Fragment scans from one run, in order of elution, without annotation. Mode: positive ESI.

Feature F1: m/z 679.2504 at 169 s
164.0707 204
167.0553 204
268.0583 200
337.0306 709
337.1037 4978
338.0679 436
338.1094 765
365.1346 10000
365.9823 304
366.1329 2299
367.1357 388
368.7130 200
445.2330 204
635.2256 385

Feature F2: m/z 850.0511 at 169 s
235.9319 856
299.8947 983
328.9681 831
429.9561 919
583.9587 907
655.9713 1033
675.9548 1952
675.9933 1750
676.9487 756
807.8894 1511
807.9391 4421
808.0002 10000
808.9949 1196
850.0584 2167

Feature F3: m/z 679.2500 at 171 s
177.0929 535
250.1143 545
297.8179 593
336.9767 526
337.1007 6157
337.9989 583
338.1040 1951
365.0264 545
365.0871 3118
365.1375 10000
366.0786 880
366.1292 2238
366.1455 2198
409.1853 497

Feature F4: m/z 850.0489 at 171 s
129.0666 869
267.1214 842
299.9264 911
302.9690 952
304.9274 814
315.0106 924
323.8936 869
411.9516 993
505.1206 911
591.2102 952
675.9648 2056
808.0062 10000
808.9926 1517
850.0431 3159

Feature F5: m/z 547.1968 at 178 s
131.0618 725
177.1014 488
182.1253 627
184.0968 739
233.0404 446
233.0771 2637
249.1203 516
307.0667 753
337.1046 10000
338.0971 1827
338.1309 1158
339.0906 460
340.1299 725
545.2029 795

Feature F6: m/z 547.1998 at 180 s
167.0433 1060
227.0664 927
234.0865 1342
263.0789 1093
268.0891 927
285.1328 8228
287.0992 1159
319.1209 1192
330.8904 994
337.0994 10000
338.0923 1324
338.1166 2566
345.0774 1259
381.0712 1027

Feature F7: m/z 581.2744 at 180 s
167.0602 803
261.0390 663
267.1538 10000
268.1689 1000
301.0920 674
317.0679 1570
319.0902 721
319.1204 1163
321.1253 640
322.2075 779
337.1129 1105
435.0998 640
578.2302 861
579.2061 837

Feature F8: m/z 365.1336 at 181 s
202.0613 343
211.0882 460
214.1543 469
251.0320 442
339.1647 343
349.0842 289
363.1830 533
363.2790 451
365.1378 10000

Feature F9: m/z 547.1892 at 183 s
109.0639 1058
180.9948 983
213.9778 964
221.1318 1096
233.0666 2834
250.9003 1134
263.1359 1021
282.1117 1399
337.1016 10000
338.0754 1985
338.1095 2439
413.0147 1058
424.2401 1096
531.3133 1682

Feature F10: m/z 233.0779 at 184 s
197.1090 4363
215.1268 10000
216.1264 4082

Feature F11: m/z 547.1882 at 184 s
133.0898 490
135.0630 490
177.1214 979
233.0773 1177
287.1893 728
293.0778 609
303.0663 635
307.0286 662
337.0211 622
337.1081 10000
338.0313 701
426.4932 476
431.9562 476
514.1208 860

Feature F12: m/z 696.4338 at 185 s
151.1203 1870
165.0895 2410
181.0567 2230
203.0911 2158
245.0762 1942
263.0868 1942
313.1205 2086
351.1197 2913
393.1989 2014
415.1511 5073
475.1512 2195
551.3333 2266
679.4152 3237
696.4269 10000

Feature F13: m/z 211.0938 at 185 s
149.0069 1359
149.0587 1913
211.0921 10000

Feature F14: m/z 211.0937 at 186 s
104.9972 384
105.0269 624
149.0618 3293
150.0292 150
178.0813 308
211.0935 10000

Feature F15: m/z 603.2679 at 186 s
227.0533 1066
228.0539 306
245.0695 1163
263.0783 1530
264.0848 294
291.1527 267
413.1406 316
413.2532 279
415.1659 10000
416.1433 1099
416.1722 1475
417.1743 739
433.1479 417
433.1792 682

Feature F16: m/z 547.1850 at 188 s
233.0544 786
233.0848 1371
235.0903 425
285.1342 425
287.1249 531
293.0563 510
309.1596 500
331.2085 446
335.0554 627
337.1041 10000
338.1065 1307
427.1048 521
527.5546 616
545.1906 531

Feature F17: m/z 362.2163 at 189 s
89.0616 3733
91.0556 1766
105.0710 1733
132.0813 2534
163.0762 10000
164.0806 3701
178.1153 2000
199.1077 2200
221.0996 1600
227.0647 2200
239.1163 1600
239.1391 1633
285.0539 1899
353.2630 1934

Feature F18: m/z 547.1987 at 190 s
87.0414 882
175.0966 775
181.0198 644
185.9212 608
233.0767 3599
261.0799 787
281.0368 739
282.9517 632
336.6678 727
337.1039 10000
338.1032 2874
339.0006 620
339.1101 1037
545.2727 679

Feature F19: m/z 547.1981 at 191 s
233.0695 1431
234.0793 1210
280.1778 818
309.1397 903
336.9360 971
337.0172 1788
337.1079 10000
338.1029 1278
339.1074 1584
339.2231 954
340.0380 1022
407.0548 801
526.4587 1022
545.3006 852

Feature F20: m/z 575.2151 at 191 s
149.0556 1328
181.0825 1138
233.0805 1219
242.1443 1193
259.0669 1111
259.0926 1138
263.0781 1246
337.1077 5391
338.0997 1138
365.1362 10000
366.1219 2576
500.2782 1138
515.1279 1437
573.1424 2114

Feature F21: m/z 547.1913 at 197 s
181.0437 540
185.0311 243
185.0711 272
233.0790 1660
234.0660 308
235.0753 372
276.0665 286
325.0782 319
337.0392 673
337.1025 10000
338.1076 2986
339.1203 712
340.1236 243
357.0567 412

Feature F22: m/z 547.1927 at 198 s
133.0899 253
160.9985 130
216.8167 138
233.0786 1198
234.0863 288
238.9957 113
285.0412 152
336.9904 202
337.1055 10000
337.9952 123
338.1022 1714
339.1161 496
340.0488 142
340.3585 134

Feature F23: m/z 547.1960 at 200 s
111.0599 298
203.0746 283
221.0447 348
233.0467 485
233.0800 1948
299.1522 328
323.0763 303
337.1032 10000
337.8630 288
338.0442 338
338.1050 2499
339.1028 384
365.1363 267
371.0606 343

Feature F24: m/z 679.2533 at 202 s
292.1136 310
335.1670 392
337.0453 570
337.1040 4724
338.0944 1561
339.1235 732
365.1357 10000
366.1316 1979
367.1372 661
373.2062 361
395.1414 315
485.0778 366
486.0538 326
597.9438 397

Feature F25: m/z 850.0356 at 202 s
186.1221 651
227.9249 651
234.9695 732
248.9040 663
299.0649 732
321.0765 698
324.8969 953
472.9658 942
563.9874 1407
583.9032 709
655.9435 1163
807.9871 10000
808.9973 2128
810.0151 663

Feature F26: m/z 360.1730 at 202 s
163.0731 10000
163.9751 458
164.0825 1132
173.0645 889
181.0854 755
247.1025 1348
267.2456 1213
311.1084 809
311.6950 1186
319.2070 836
343.1410 674
356.9223 1213

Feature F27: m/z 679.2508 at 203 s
257.1416 211
296.0882 225
335.1834 429
337.0145 242
337.1068 4194
338.1137 759
365.1353 10000
366.0321 238
366.1006 330
366.1394 1199
367.1290 429
419.2363 228
485.0271 242
598.9041 252

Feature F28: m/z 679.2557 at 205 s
201.0953 278
337.1020 7563
338.0476 349
338.1063 662
339.0819 243
339.1099 247
363.9798 259
365.0544 404
365.1365 10000
366.1405 2391
367.1295 412
367.1736 470
373.0305 251
485.0770 263

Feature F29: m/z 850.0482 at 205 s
155.9747 980
236.9509 1396
320.9108 953
320.9403 872
339.9338 859
411.9141 833
675.9769 1879
694.0083 765
807.8497 1033
807.9112 3276
807.9923 10000
809.0063 2228
809.4817 819
850.0408 4724

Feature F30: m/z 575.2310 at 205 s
101.0570 980
111.0832 1098
233.0185 1554
244.1784 845
248.0619 794
262.1117 845
271.0716 997
337.0881 2280
365.1256 10000
366.1370 2230
532.2509 980
532.7562 1368
539.1448 1081
573.3316 777

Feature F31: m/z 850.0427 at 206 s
97.0643 1619
221.1118 1113
237.9449 1113
245.9381 1517
248.9267 1063
301.8914 1383
523.9839 1198
543.9619 1586
551.9412 1113
635.9630 1113
675.9222 1484
807.9980 10000
808.9278 1383
808.9904 2311

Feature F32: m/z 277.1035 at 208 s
95.0487 1317
105.0320 1361
122.0519 389
149.0574 1102
176.0699 1512
194.7669 1382
201.8580 1469
203.1254 907
229.8971 842
229.9758 907
277.1000 10000

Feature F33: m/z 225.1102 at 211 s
149.0970 1676
159.9563 549
162.0975 1456
167.0224 1373
182.9773 1318
207.0988 769
207.1410 906
209.1569 1373
225.1086 10000

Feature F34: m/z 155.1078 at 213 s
88.0417 1069
91.0375 1329
93.0678 2225
95.0920 1821
109.1029 2139
113.0597 1995
119.0789 1676
137.1272 838
155.1047 10000

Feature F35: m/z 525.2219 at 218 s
99.0496 1210
149.0605 10000
150.0636 2607
191.0649 692
197.0822 922
211.0916 807
225.1233 720
311.0574 735
315.1178 1296
316.1099 720
331.0817 735
337.1030 1412
365.1291 1283
523.2107 750

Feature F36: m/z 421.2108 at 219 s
98.9845 10000
105.0355 1497
115.0816 2313
133.0926 1837
173.0052 1531
180.9776 1394
211.0926 4829
211.1143 1700
212.1098 1361
232.1122 2041
233.0733 2856
234.0717 1394
239.1432 3027
419.1883 1769

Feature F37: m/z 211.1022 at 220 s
95.0471 1181
98.9640 1771
98.9854 4458
105.0372 7183
116.9917 2705
149.0150 1086
149.0378 1753
149.0605 10000
150.0644 381
164.1200 591
167.0943 1600
195.1376 1047

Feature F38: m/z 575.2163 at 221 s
111.0895 1768
187.1207 1401
207.1470 1272
213.0650 1337
233.0839 2910
260.1461 1164
261.1028 1207
263.0049 1401
321.9160 1531
337.1106 4375
338.1000 2177
365.1371 10000
366.1539 3254
368.1277 1509

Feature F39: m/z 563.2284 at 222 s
124.9966 1425
149.0566 1818
186.1049 2424
195.0308 1940
223.1086 1364
251.0928 1455
329.0330 1606
337.0604 1970
337.0998 10000
350.0424 1758
392.1772 1455
397.0037 1333
508.1669 1637
526.1760 1394

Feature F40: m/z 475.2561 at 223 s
132.1044 765
164.1419 600
195.0181 682
244.1182 659
253.1004 482
286.0477 506
287.1548 506
314.1480 612
349.9724 518
357.1345 812
417.2432 682
431.0473 518
473.2564 623
475.2551 10000

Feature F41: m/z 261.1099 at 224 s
197.0143 6767
203.0676 5535
226.0659 3690
227.1712 6921
228.1018 10000
255.1236 6153

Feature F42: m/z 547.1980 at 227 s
109.0650 662
131.9759 513
161.0752 604
167.9358 604
233.0765 1653
330.1071 582
337.0300 582
337.1049 10000
338.0620 1083
338.1119 2417
339.1120 684
373.0695 593
503.1215 662
545.2524 775

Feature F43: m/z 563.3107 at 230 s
167.0184 1426
187.0956 1552
190.1143 1603
253.0749 1527
255.0115 1655
290.1537 1858
325.1725 1374
337.0932 1527
343.0408 1552
365.0370 1273
365.1288 10000
366.1402 1833
525.2118 1426
561.2548 1400

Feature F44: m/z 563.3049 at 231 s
189.1539 864
196.9677 864
233.0840 1555
238.0135 883
292.1432 1382
337.1018 2418
352.1348 1132
365.1263 4146
375.1411 1132
390.0728 1113
466.1522 979
526.1451 1190
561.3710 1171
563.2983 10000

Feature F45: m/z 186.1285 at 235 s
141.0868 1193
142.1117 1284
151.0821 734
162.8509 1147
163.0932 2408
163.1128 4978
164.1115 1261
170.0600 1537
181.1284 1467
181.9582 1743
182.0912 1422
186.1312 10000

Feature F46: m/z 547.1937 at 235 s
207.9718 457
233.0528 524
233.0770 1340
239.0720 449
278.1037 494
285.0328 509
337.0366 554
337.1014 10000
338.1056 3362
339.0958 554
339.1120 562
339.2086 524
501.3019 457
503.1095 576

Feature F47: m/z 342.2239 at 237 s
105.0343 709
149.0595 126
157.0649 136
162.8729 126
163.0349 146
163.0742 2834
164.0850 240
165.0989 129
173.1405 136
183.0917 141
215.1041 134
271.0404 129
340.1025 161
342.2211 10000

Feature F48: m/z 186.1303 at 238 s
79.1092 610
95.0132 1559
135.0829 1898
163.1125 5083
164.1223 2068
181.0177 1119
181.1291 6714
181.9491 1390
186.1306 10000

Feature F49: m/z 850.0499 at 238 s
228.8981 765
234.9634 885
245.9290 855
248.9153 785
357.0506 745
544.9633 724
655.9590 1036
675.9720 1881
807.7083 855
807.8807 775
807.9951 10000
808.9305 795
808.9784 1057
850.0489 4849

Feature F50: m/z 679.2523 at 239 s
163.0726 448
185.1366 328
274.0124 304
337.0522 544
337.1019 6621
338.1038 1841
340.2260 414
365.0429 448
365.0948 2120
365.1349 10000
365.1960 361
366.0098 308
366.1380 2034
367.1275 323

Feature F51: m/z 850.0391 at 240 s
236.9537 1344
250.9264 740
279.1649 740
358.9300 760
360.9508 750
431.9499 802
543.9492 1094
581.9561 740
675.9846 989
807.9077 2708
807.9960 10000
808.9550 979
809.0109 1240
850.0410 3428

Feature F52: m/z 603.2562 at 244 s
132.0914 259
193.0147 263
220.0250 254
261.1055 2389
262.1102 352
289.0859 310
365.1365 10000
365.9935 381
366.1355 2686
367.0471 301
367.1566 470
384.0869 273
443.2196 287
601.2269 263

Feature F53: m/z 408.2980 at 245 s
127.0591 159
153.0602 132
168.1127 199
170.1529 10000
171.1349 345
171.1544 1127
179.0106 164
220.1602 251
273.0135 189
282.1770 302
283.2039 132
363.1828 146
406.2234 248
408.2954 4841

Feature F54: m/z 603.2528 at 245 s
147.0846 610
246.0522 673
261.1170 2074
262.1080 620
268.0536 610
297.0813 557
300.1418 664
338.1018 547
364.9784 610
365.1360 10000
366.1404 3672
367.1507 575
395.2202 592
600.2784 682

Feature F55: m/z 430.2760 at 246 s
207.1393 906
215.9989 1071
227.1223 758
243.1254 725
245.1355 989
245.1602 725
254.8904 824
261.1061 659
323.7946 643
331.0646 742
333.6669 676
375.1995 643
403.2000 791
430.2786 10000

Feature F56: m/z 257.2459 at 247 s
89.0557 1538
105.0315 2573
117.0904 2440
123.0280 2361
123.0429 2334
163.0484 3289
163.0738 10000
164.0784 6846
197.0169 2651
197.0699 1512
205.1254 2015
215.0267 4429
238.2079 2281
239.1197 3608

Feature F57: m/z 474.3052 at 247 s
105.0355 324
163.0768 1263
183.1060 270
233.0806 392
234.0733 378
239.0835 597
239.1026 504
239.1292 1727
261.0758 417
261.1068 666
262.0930 385
262.1142 327
263.1102 320
474.3066 10000

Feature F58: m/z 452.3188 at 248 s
112.0801 524
153.1420 531
170.1558 10000
171.1599 2057
172.1566 359
205.0409 374
215.0912 381
265.0471 374
277.0558 486
308.1135 367
326.2249 875
432.0852 426
450.1890 598
452.3253 7241

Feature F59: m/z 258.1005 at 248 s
105.0371 7727
117.0703 2755
162.9886 3727
163.0726 5673
164.0741 5564
178.9875 2863
191.0546 5244
209.0809 2648
215.0197 10000
239.0909 2701
240.1066 4864
240.1321 3295
241.1458 5296
258.0988 3512

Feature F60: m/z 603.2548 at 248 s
153.8779 202
233.0780 192
245.0276 189
261.0746 725
261.1118 2910
262.1171 287
263.1082 300
271.1035 322
295.0175 218
333.1824 186
365.0482 460
365.1353 10000
366.0690 274
366.1331 1492

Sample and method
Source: Homo sapiens
Mass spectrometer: maXis
Extract: 80% methanol
Method: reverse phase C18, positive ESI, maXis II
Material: skin swab
Treatment: decomposition of donor body outdoors
Clinical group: deceased
Title: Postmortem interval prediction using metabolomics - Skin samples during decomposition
